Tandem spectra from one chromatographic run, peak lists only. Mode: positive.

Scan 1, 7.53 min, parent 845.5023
peak 845.5035 100
peak 843.4776 10
peak 313.2761 6
peak 291.1931 5
peak 273.1827 8
peak 184.0742 12

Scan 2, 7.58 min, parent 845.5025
peak 845.5026 100
peak 843.4758 7
peak 551.2791 4
peak 535.2891 8
peak 313.2733 10
peak 273.1816 4
peak 184.0744 7

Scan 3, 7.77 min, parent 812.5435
peak 810.3658 10
peak 809.3692 15
peak 778.5382 5
peak 777.5270 6
peak 776.5170 14
peak 583.2663 5
peak 185.0752 7
peak 184.0734 100

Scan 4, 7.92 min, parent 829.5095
peak 829.5041 100
peak 536.2880 6
peak 535.2889 7
peak 184.0739 22

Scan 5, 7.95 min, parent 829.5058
peak 829.5060 100
peak 536.2915 5
peak 535.2874 13
peak 184.0717 12

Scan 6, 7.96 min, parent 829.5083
peak 829.5084 100
peak 536.2880 4
peak 535.2897 17
peak 184.0738 13

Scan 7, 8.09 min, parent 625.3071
peak 623.0329 25
peak 622.0292 100
peak 558.0174 5
peak 541.0081 3
peak 540.0074 13
peak 477.9906 5
peak 475.9909 3
peak 393.9693 2

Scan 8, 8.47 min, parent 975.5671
peak 975.5641 100
peak 681.3439 7
peak 353.2682 6

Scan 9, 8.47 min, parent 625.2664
peak 625.2647 5
peak 623.0322 22
peak 622.0287 100
peak 558.0164 5
peak 540.0071 14
peak 538.2551 3
peak 477.9919 5
peak 475.9930 4
peak 455.9875 3
peak 393.9699 3

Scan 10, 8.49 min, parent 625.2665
peak 625.2646 7
peak 623.0325 24
peak 622.0289 100
peak 565.2424 4
peak 558.0164 5
peak 540.0063 14
peak 538.2576 4
peak 477.9897 6
peak 455.9874 3
peak 393.9689 5

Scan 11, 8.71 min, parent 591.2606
peak 591.2626 100
peak 589.5564 5
peak 589.2521 5
peak 588.5523 9
peak 533.2556 5
peak 532.2454 10
peak 531.2385 10
peak 488.2444 2
peak 487.2497 5

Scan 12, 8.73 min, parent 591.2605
peak 591.2613 100
peak 589.2458 6
peak 588.5537 3
peak 534.2578 5
peak 533.2535 17
peak 532.2473 10
peak 531.2407 11
peak 488.2563 3
peak 487.2496 3
peak 461.2387 3

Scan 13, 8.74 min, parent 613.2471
peak 613.2453 5
peak 541.2473 6
peak 540.2458 33
peak 539.2437 100
peak 538.2303 8
peak 537.2303 29
peak 515.3813 5

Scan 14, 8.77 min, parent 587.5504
peak 587.5504 18
peak 564.2374 8
peak 533.2557 100
peak 532.2491 6
peak 531.2343 6
peak 505.2198 15
peak 492.2554 8
peak 461.2372 10
peak 460.2261 14
peak 447.2179 6

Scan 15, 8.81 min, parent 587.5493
peak 587.5489 66
peak 565.2756 6
peak 533.2572 100
peak 531.2377 8
peak 505.2299 16
peak 487.2557 8
peak 461.2354 12
peak 460.2271 15
peak 459.2126 7
peak 447.2231 6

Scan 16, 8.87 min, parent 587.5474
peak 587.5474 100
peak 533.2556 14

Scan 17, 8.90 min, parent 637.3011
peak 637.3043 100
peak 620.2903 14
peak 619.2922 25
peak 562.2234 5
peak 561.2185 9
peak 518.2344 5

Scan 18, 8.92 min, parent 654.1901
peak 615.2619 5
peak 597.1660 11
peak 596.1652 60
peak 595.1710 40
peak 594.1694 100
peak 540.2480 8
peak 539.2441 28
peak 522.1468 6
peak 496.1540 4
peak 494.1507 14

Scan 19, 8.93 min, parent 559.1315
peak 559.4180 6
peak 559.1332 100

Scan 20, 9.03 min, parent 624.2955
peak 622.0293 100
peak 558.0198 3
peak 540.0049 11
peak 477.9890 4
peak 475.9940 2
peak 393.9714 2

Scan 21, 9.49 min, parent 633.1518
peak 633.1517 100
peak 575.2675 5

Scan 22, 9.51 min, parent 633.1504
peak 633.1507 100
peak 575.2662 4

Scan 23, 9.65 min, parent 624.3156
peak 622.3112 53
peak 622.0288 17
peak 621.3078 100
peak 593.2775 3
peak 562.2895 10
peak 561.2869 24
peak 461.2332 3

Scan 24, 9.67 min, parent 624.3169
peak 622.3108 52
peak 622.0290 21
peak 621.3082 100
peak 593.2775 4
peak 563.2925 2
peak 562.2891 11
peak 561.2863 25
peak 533.2547 2
peak 461.2334 3
peak 460.2245 2

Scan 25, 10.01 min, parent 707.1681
peak 707.1686 100
peak 295.8927 3

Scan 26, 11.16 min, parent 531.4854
peak 531.4884 100
peak 260.9598 6
peak 235.9598 7
peak 226.9527 5
peak 195.9708 14
peak 158.9658 8
peak 90.9773 12

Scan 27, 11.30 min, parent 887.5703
peak 887.5693 26
peak 869.5579 13
peak 610.2737 18
peak 609.2707 57
peak 608.2626 13
peak 593.2664 10
peak 592.2660 38
peak 591.2620 100
peak 549.2534 7
peak 531.2401 9

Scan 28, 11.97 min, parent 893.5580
peak 893.5596 37
peak 616.2629 12
peak 615.2587 23
peak 614.2547 4
peak 583.2203 4
peak 541.2477 7
peak 540.2485 38
peak 539.2441 100
peak 538.2286 3
peak 226.9543 6

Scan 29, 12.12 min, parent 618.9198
peak 616.5825 68
peak 615.5828 100
peak 558.0223 26
peak 540.0049 88
peak 477.9908 29
peak 475.9963 21
peak 455.9970 22
peak 413.9774 14
peak 195.9697 14

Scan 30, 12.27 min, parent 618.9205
peak 616.5848 74
peak 615.5779 100
peak 558.0198 36
peak 540.0063 97
peak 477.9910 32
peak 475.9931 45
peak 457.9821 30
peak 415.9654 24
peak 331.9576 19
peak 289.9519 19

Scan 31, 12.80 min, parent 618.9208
peak 616.5865 18
peak 615.5842 44
peak 558.0113 29
peak 540.0074 100
peak 477.9887 64
peak 455.9820 24
peak 413.9745 20
peak 408.9379 18
peak 368.9503 28

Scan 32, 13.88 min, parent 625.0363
peak 623.0317 17
peak 622.0288 100
peak 558.0155 4
peak 540.0063 11
peak 477.9898 4
peak 475.9930 3
peak 455.9865 2
peak 393.9699 2

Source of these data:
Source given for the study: food metagenome
Acquired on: maXis
Study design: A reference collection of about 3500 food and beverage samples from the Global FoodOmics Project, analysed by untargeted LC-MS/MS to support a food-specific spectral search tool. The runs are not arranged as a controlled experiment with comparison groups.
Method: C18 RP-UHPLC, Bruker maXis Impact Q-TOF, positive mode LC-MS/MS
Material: food and beverage
Extract: ethanol
Title: Global Foodomics dataset 3500
